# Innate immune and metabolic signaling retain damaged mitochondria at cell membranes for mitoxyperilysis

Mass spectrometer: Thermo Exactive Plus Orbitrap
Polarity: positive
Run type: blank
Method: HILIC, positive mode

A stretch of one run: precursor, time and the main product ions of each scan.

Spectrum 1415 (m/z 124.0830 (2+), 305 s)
54.540 148
55.001 141
55.082 144
60.102 131
83.056 307
83.060 999
90.675 135
91.622 139
104.453 146
109.101 174
118.592 160
140.774 141

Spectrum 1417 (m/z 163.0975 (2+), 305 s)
54.034 999
55.055 239
57.034 34
57.070 539
59.049 43
66.282 22
81.045 716
82.053 27
83.085 85
89.060 492
93.070 26
94.370 22
101.060 107
101.096 121
105.070 26
107.070 99
107.085 91
121.101 46
122.071 681
123.079 34
127.438 23
135.080 34
135.117 36
136.087 88
140.082 47
145.101 111
146.528 23
163.098 513

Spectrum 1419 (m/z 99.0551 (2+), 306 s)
53.003 44
53.039 28
54.034 19
55.037 23
55.055 16
56.050 94
57.034 67
57.045 201
57.058 30
58.029 413
58.053 42
58.065 69
59.049 7
59.061 17
60.045 5
67.054 22
69.070 15
71.049 91
71.060 25
72.044 207
79.054 57
81.045 28
81.070 93
82.042 19
82.048 131
82.065 79
84.056 6
99.055 999

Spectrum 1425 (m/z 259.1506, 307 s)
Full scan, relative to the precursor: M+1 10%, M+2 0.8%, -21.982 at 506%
259.151 999

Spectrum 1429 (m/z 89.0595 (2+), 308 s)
53.577 21
55.535 27
55.876 26
56.719 24
59.433 28
63.965 30
65.180 25
70.749 31
71.069 33
72.044 144
80.494 28
84.511 25
89.060 999
94.528 25
94.704 26
106.951 25
109.439 27

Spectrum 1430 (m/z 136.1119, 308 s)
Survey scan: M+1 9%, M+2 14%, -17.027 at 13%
54.034 9
59.049 9
60.053 7
136.112 999

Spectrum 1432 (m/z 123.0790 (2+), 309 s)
67.054 26
81.070 56
82.053 999
95.085 46
123.080 827

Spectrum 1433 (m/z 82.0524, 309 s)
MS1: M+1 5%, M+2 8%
54.034 152
55.037 534
78.967 127
82.053 999

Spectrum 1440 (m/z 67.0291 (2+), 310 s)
53.003 8
65.039 31
67.029 999

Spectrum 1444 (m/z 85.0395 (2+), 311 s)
55.055 12
57.070 14
65.039 13
67.054 75
68.049 6
85.040 999

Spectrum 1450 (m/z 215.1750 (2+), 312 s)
56.050 27
58.065 74
60.045 10
74.060 999
84.081 47
97.065 11
100.076 22
114.091 11
116.071 18
123.080 18
123.117 89
126.091 131
138.128 54
156.138 48
182.154 46
215.175 458

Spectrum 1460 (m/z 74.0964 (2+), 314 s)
56.050 18
74.096 999

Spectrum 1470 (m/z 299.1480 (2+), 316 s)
55.018 38
55.055 37
57.034 95
61.029 97
65.039 11
69.034 999
71.049 64
73.028 40
81.033 61
83.049 340
85.028 277
87.044 83
91.039 13
91.054 31
91.622 19
99.044 84
103.039 133
107.086 674
111.044 313
119.086 52
129.055 294
135.080 997
147.065 104
165.076 12
320.376 11

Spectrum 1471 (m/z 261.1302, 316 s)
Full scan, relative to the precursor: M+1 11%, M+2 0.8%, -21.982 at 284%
261.130 999

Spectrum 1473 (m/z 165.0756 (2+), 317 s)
55.018 42
55.055 74
57.034 116
61.029 106
69.034 999
71.049 79
73.028 68
75.044 16
81.034 29
83.049 380
85.028 406
87.044 80
99.044 60
103.039 193
111.044 246
129.055 186
147.065 70
165.076 18

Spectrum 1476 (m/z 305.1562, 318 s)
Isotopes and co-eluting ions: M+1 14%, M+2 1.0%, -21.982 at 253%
305.157 999

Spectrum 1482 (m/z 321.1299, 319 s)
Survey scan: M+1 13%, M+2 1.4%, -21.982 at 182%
187.058 15
321.130 999

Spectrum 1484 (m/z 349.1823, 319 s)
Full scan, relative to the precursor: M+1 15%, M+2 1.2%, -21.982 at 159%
349.183 999

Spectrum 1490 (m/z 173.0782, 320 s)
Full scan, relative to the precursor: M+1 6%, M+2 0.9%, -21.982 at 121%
173.078 999

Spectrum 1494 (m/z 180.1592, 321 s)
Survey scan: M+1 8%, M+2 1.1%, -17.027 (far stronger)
56.926 314
94.035 366
133.886 475
138.086 441
138.099 517
162.091 999

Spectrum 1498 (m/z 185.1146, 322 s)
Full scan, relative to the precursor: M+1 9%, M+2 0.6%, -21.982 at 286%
180.159 9
185.115 999

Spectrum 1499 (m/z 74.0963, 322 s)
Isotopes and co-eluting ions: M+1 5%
56.050 9
74.096 999

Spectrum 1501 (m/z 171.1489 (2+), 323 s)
55.055 44
58.065 49
59.061 7
68.050 11
69.070 13
72.044 458
83.049 7
83.085 122
84.044 28
86.096 11
89.071 675
93.070 16
97.065 11
111.080 24
111.091 22
112.095 65
125.096 11
129.102 246
153.102 16
153.138 28
171.149 999

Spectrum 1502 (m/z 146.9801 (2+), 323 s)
64.927 139
69.034 20
82.938 19
105.954 41
123.964 999
133.960 12
146.980 23

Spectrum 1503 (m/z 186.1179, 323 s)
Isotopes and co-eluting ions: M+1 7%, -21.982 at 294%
58.040 14
58.065 17
61.955 12
82.065 14
83.049 36
85.065 18
86.060 28
93.869 17
103.076 14
106.065 22
109.101 23
112.076 21
124.120 16
128.071 24
143.957 15
154.917 13
168.102 28
168.138 18
186.118 999

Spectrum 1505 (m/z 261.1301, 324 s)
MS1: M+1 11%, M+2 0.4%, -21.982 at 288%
261.130 999

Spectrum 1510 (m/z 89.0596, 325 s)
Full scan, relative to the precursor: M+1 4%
72.044 267
89.060 999

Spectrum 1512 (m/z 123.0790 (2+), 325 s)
67.054 34
80.049 12
81.070 71
82.053 999
95.086 41
123.080 412

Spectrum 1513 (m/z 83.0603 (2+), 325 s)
53.003 23
53.039 44
55.055 999
56.050 914
83.060 546

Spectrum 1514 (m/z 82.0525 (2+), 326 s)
54.034 317
55.031 77
55.038 611
55.448 55
56.030 57
57.951 56
59.582 57
59.584 53
64.997 292
67.029 130
67.042 81
82.052 999
83.965 70
87.016 59
88.967 69
94.187 87
97.100 66

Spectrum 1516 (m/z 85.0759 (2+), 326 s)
58.065 150
67.054 33
68.024 108
68.050 128
85.076 999
91.621 60

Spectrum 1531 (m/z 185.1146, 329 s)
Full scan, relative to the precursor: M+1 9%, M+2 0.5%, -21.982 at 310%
112.075 20
123.117 13
125.953 11
131.872 10
142.013 10
185.115 999

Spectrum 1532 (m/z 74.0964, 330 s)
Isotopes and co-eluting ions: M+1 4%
56.050 12
74.096 999

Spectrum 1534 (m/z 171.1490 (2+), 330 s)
55.055 47
58.065 12
59.061 12
69.070 13
72.044 453
83.085 115
89.071 704
111.080 18
111.092 23
112.095 44
125.096 12
129.102 59
153.139 23
171.149 999

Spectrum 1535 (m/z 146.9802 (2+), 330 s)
64.927 143
69.034 12
82.938 16
105.954 39
123.964 999
133.960 12
146.980 23

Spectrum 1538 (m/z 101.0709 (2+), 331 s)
53.003 55
55.055 252
56.050 32
57.070 947
58.029 37
59.061 999
60.045 117
83.060 16
84.068 17
101.071 121

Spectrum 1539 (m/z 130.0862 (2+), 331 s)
57.070 167
58.065 18
60.056 29
69.070 16
70.065 18
72.081 33
74.096 173
84.081 65
85.028 11
86.006 87
88.076 144
88.112 144
89.060 999
112.050 18
112.076 210
130.086 216

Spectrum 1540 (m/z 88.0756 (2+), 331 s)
56.050 9
60.045 15
70.065 262
72.998 19
88.076 999

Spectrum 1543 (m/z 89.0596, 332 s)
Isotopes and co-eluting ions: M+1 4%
64.949 27
71.069 47
72.044 337
75.092 24
89.060 999

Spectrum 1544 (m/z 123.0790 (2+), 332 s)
81.070 18
82.053 999
123.080 105

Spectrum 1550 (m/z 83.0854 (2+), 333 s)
53.039 11
55.055 258
56.050 999
83.085 19

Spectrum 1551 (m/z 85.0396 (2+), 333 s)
57.045 5
58.065 21
67.054 11
68.050 35
85.040 999

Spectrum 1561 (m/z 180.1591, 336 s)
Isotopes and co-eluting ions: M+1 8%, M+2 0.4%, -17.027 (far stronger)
55.002 362
67.056 383
98.043 473
101.046 379
104.848 390
109.050 448
137.082 613
138.086 999
139.098 823
162.091 503
163.098 823

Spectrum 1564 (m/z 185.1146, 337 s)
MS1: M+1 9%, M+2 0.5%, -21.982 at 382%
76.882 8
112.075 18
123.117 12
167.909 9
185.115 999

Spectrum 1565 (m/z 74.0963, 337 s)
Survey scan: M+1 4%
56.050 11
74.096 999

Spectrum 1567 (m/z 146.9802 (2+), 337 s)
64.927 144
82.938 17
105.954 37
123.964 999
133.960 12
146.980 23

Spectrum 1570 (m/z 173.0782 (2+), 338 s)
51.025 6
55.293 6
55.415 8
57.070 12
59.049 48
62.677 7
63.558 6
66.296 7
69.655 7
71.870 7
76.312 7
82.677 6
101.060 12
111.044 16
112.546 8
113.821 8
131.085 9
145.101 19
146.071 14
153.259 10
155.070 15
173.078 999
174.983 8
191.840 9

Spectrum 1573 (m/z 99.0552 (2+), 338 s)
53.039 11
54.034 36
54.766 6
55.055 94
56.050 107
57.045 251
57.070 6
58.029 323
58.053 16
58.065 71
61.180 5
70.348 6
71.049 16
71.060 33
71.532 5
72.044 235
79.054 15
81.033 7
81.045 13
81.070 49
82.042 13
82.048 90
82.065 253
84.056 6
89.404 6
95.322 6
99.055 999

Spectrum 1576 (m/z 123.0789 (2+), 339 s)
81.070 13
82.053 999
123.080 81

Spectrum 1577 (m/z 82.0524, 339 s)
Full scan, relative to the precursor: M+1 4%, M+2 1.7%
54.034 370
55.037 550
55.055 441
67.042 152
82.053 999

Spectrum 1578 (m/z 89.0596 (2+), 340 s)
52.871 22
63.581 26
72.044 287
84.273 26
89.060 999
98.690 33
109.054 28
